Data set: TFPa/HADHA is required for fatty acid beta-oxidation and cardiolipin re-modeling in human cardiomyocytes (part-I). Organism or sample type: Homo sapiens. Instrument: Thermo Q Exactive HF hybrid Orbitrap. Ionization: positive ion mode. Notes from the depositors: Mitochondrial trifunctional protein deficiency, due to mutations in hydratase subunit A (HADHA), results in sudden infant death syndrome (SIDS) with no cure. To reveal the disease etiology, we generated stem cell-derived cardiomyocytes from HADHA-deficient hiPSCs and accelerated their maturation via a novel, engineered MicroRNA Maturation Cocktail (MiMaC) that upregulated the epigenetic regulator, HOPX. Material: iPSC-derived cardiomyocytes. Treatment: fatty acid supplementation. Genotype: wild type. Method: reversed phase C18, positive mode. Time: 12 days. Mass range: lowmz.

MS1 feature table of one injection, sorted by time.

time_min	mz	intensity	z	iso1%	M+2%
3.75	923.327	1.3e6	1	65	18
3.75	988.450	1.0e6	1	71	31
3.75	946.403	7.7e5	1	69	20
3.75	1002.466	4.3e5	1	63	-
3.75	945.383	1.9e5	-	-	-
3.76	131.162	1.6e6	-	-	-
3.77	612.404	1.8e5	-	-	-
3.78	214.102	8.6e5	-	-	-
3.78	130.161	3.3e5	-	-	-
3.79	710.533	4.3e5	1	44	-
3.79	841.498	3.9e5	1	51	-
3.79	863.479	2.3e5	1	56	-
3.79	214.952	1.9e5	-	-	-
3.80	419.315	2.2e6	1	32	-
3.80	441.297	1.4e6	1	27	6
3.80	575.490	7.4e5	1	31	-
3.80	836.544	5.8e5	1	45	-
3.80	645.568	3.0e5	-	-	-
3.80	646.571	2.1e5	-	-	-
3.81	762.528	2.4e5	-	-	-
3.82	786.564	3.7e5	1	49	11
3.82	767.483	2.6e5	1	43	-
3.82	311.258	2.1e5	-	-	-
3.82	464.373	9.7e5	1	32	-
3.82	546.507	2.5e5	-	-	-
3.84	817.499	2.0e6	1	48	13
3.84	361.273	1.6e6	1	26	-
3.84	839.481	1.1e6	1	50	-
3.84	795.517	9.3e5	1	54	11
3.84	187.062	6.5e5	-	-	-
3.84	777.506	2.7e5	1	45	-
3.84	897.439	2.4e5	1	51	-
3.84	840.571	1.8e5	-	-	-
3.85	719.570	3.8e5	1	36	-
3.85	582.394	2.9e5	1	59	-
3.85	533.505	3.7e5	-	-	-
3.87	531.488	9.1e5	1	39	-
3.87	214.080	8.6e5	-	-	-
3.88	228.105	3.4e5	-	-	-
3.88	553.407	2.9e5	1	36	-
